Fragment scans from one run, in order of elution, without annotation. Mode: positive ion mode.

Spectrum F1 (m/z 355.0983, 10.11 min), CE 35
178.023 | 100%
267.015 | 6%

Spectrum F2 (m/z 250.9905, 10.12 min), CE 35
174.078 | 7%
176.081 | 3%
180.068 | 17%
190.245 | 4%
204.975 | 8%
207.066 | 8%
208.973 | 9%
209.991 | 8%
220.883 | 3%
223.007 | 14%
232.234 | 10%
233.081 | 56%
234.986 | 100%
240.875 | 3%
242.064 | 3%
243.266 | 9%

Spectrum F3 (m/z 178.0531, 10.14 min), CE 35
88.073 | 100%
114.063 | 4%
160.112 | 32%

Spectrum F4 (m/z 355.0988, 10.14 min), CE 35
178.053 | 100%

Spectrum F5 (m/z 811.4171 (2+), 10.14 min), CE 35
666.122 | 9%
679.819 | 21%
680.496 | 29%
722.643 | 12%
723.510 | 4%
727.691 | 4%
736.558 | 100%
737.499 | 18%
788.142 | 18%
793.223 | 5%
794.022 | 3%
801.986 | 5%
994.404 | 4%
1065.464 | 6%
1066.573 | 5%
1164.458 | 14%
1165.522 | 10%
1166.604 | 4%
1221.579 | 6%
1222.524 | 5%

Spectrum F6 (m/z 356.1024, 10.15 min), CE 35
178.068 | 100%
179.090 | 36%
267.056 | 8%

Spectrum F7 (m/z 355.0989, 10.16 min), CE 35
178.029 | 100%

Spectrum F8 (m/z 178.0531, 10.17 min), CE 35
88.069 | 100%
114.082 | 5%
160.011 | 34%

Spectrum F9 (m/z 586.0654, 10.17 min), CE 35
229.109 | 7%
317.917 | 3%
318.891 | 20%
321.054 | 4%
371.931 | 5%
407.985 | 54%
409.037 | 100%

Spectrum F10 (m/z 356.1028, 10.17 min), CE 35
178.012 | 100%
179.127 | 4%
267.051 | 4%

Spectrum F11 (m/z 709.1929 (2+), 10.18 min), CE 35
427.924 | 5%
444.001 | 15%
471.633 | 6%
474.544 | 20%
487.181 | 47%
530.364 | 40%
531.036 | 100%
532.038 | 64%
549.147 | 29%
561.262 | 29%
617.798 | 12%
619.124 | 23%
619.801 | 13%
636.573 | 14%
640.820 | 15%
691.140 | 15%
830.654 | 20%

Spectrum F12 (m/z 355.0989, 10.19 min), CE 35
178.013 | 100%

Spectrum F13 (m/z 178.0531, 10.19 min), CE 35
88.054 | 100%
114.047 | 6%
160.043 | 32%

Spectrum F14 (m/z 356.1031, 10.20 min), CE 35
177.994 | 100%
179.100 | 56%
266.950 | 6%
268.118 | 5%

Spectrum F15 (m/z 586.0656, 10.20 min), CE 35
229.054 | 5%
317.830 | 4%
319.001 | 19%
407.907 | 84%
408.934 | 100%

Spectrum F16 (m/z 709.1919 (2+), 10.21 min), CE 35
443.039 | 13%
516.810 | 100%
530.810 | 89%
532.194 | 72%
532.984 | 71%
586.932 | 58%
603.245 | 35%
664.325 | 22%
672.987 | 55%

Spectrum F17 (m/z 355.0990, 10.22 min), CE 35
160.144 | 4%
178.053 | 100%

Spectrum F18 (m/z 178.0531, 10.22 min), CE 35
88.037 | 100%
114.163 | 6%
160.050 | 41%

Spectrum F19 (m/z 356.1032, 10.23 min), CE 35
197.214 | 3%
254.231 | 5%
267.084 | 61%
268.088 | 100%
285.040 | 7%
286.048 | 22%
292.011 | 4%
308.883 | 3%
310.070 | 7%
312.241 | 3%
312.868 | 4%
314.888 | 4%
337.120 | 3%
338.286 | 12%
339.303 | 4%
340.243 | 14%
344.028 | 8%
346.310 | 7%
347.326 | 4%
350.041 | 4%
352.671 | 3%

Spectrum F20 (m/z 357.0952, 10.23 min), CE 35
150.092 | 10%
159.975 | 5%
178.035 | 69%
180.053 | 66%
194.079 | 10%
239.078 | 8%
251.012 | 6%
252.174 | 6%
267.105 | 23%
269.093 | 100%
286.004 | 6%
286.889 | 11%
298.024 | 6%
311.166 | 8%
312.114 | 10%
313.013 | 6%
315.169 | 9%
321.071 | 6%
325.076 | 6%
338.339 | 19%
339.145 | 33%
341.146 | 9%

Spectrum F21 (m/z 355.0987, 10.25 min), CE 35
108.137 | 4%
160.104 | 5%
178.019 | 100%
265.125 | 6%
267.067 | 17%
268.122 | 4%

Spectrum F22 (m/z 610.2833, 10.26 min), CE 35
195.101 | 15%
236.181 | 7%
365.219 | 10%
366.240 | 4%
368.280 | 10%
369.262 | 4%
397.292 | 90%
398.298 | 26%
436.161 | 13%
437.170 | 3%
448.192 | 100%
449.237 | 23%
577.281 | 20%
578.341 | 8%
592.322 | 4%

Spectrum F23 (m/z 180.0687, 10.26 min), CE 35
88.029 | 100%
162.045 | 7%

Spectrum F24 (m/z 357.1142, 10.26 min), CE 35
160.166 | 10%
178.046 | 100%
180.083 | 84%
223.938 | 7%
238.946 | 4%
267.110 | 22%
267.974 | 12%
269.000 | 56%
269.921 | 7%
285.143 | 6%
286.099 | 5%
287.024 | 13%
310.380 | 8%
311.253 | 14%
312.096 | 20%
312.933 | 5%
316.068 | 6%
320.981 | 20%
326.771 | 4%
335.022 | 4%
339.270 | 58%
341.197 | 29%

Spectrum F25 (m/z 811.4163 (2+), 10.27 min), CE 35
665.811 | 8%
666.497 | 8%
680.101 | 47%
680.983 | 11%
722.360 | 8%
723.103 | 7%
727.667 | 4%
736.595 | 100%
737.501 | 20%
788.135 | 17%
788.921 | 3%
793.637 | 7%
801.680 | 6%
994.482 | 4%
1065.529 | 8%
1066.482 | 4%
1164.537 | 16%
1165.553 | 10%
1166.608 | 4%
1221.563 | 7%
1222.611 | 4%

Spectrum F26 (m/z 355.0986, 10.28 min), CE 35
108.111 | 4%
178.108 | 14%
265.080 | 8%
266.987 | 100%
284.866 | 17%
309.069 | 8%
310.031 | 13%
313.122 | 4%
336.897 | 9%
339.068 | 7%

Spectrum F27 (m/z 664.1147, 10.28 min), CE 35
232.130 | 8%
428.171 | 6%
524.020 | 99%
541.997 | 100%
649.097 | 4%

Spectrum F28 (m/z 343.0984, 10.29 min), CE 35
149.065 | 35%
160.075 | 8%
166.016 | 15%
178.045 | 100%

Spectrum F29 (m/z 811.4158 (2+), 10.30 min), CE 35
666.040 | 14%
666.976 | 4%
680.079 | 50%
681.027 | 10%
722.647 | 15%
728.211 | 5%
736.577 | 100%
737.488 | 16%
787.862 | 9%
788.706 | 16%
793.179 | 9%
802.014 | 6%
994.381 | 4%
1065.513 | 6%
1066.486 | 4%
1164.564 | 18%
1165.597 | 11%
1166.660 | 4%
1221.575 | 7%
1222.537 | 5%

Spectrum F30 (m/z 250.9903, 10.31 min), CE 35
117.082 | 4%
136.180 | 21%
166.162 | 8%
174.177 | 17%
175.037 | 4%
179.070 | 3%
204.922 | 18%
207.090 | 9%
208.992 | 15%
209.990 | 17%
222.880 | 22%
224.171 | 3%
228.128 | 9%
232.220 | 20%
232.976 | 65%
234.929 | 100%
236.153 | 6%
241.176 | 10%
242.290 | 3%
243.269 | 15%

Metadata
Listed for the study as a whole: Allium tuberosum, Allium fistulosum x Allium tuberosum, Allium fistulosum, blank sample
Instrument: LTQ-FT (Thermo Fisher Scientific)
Sample: organism: Allium fistulosum; cultivar: Nissatonegi; tissue: leaf
Title: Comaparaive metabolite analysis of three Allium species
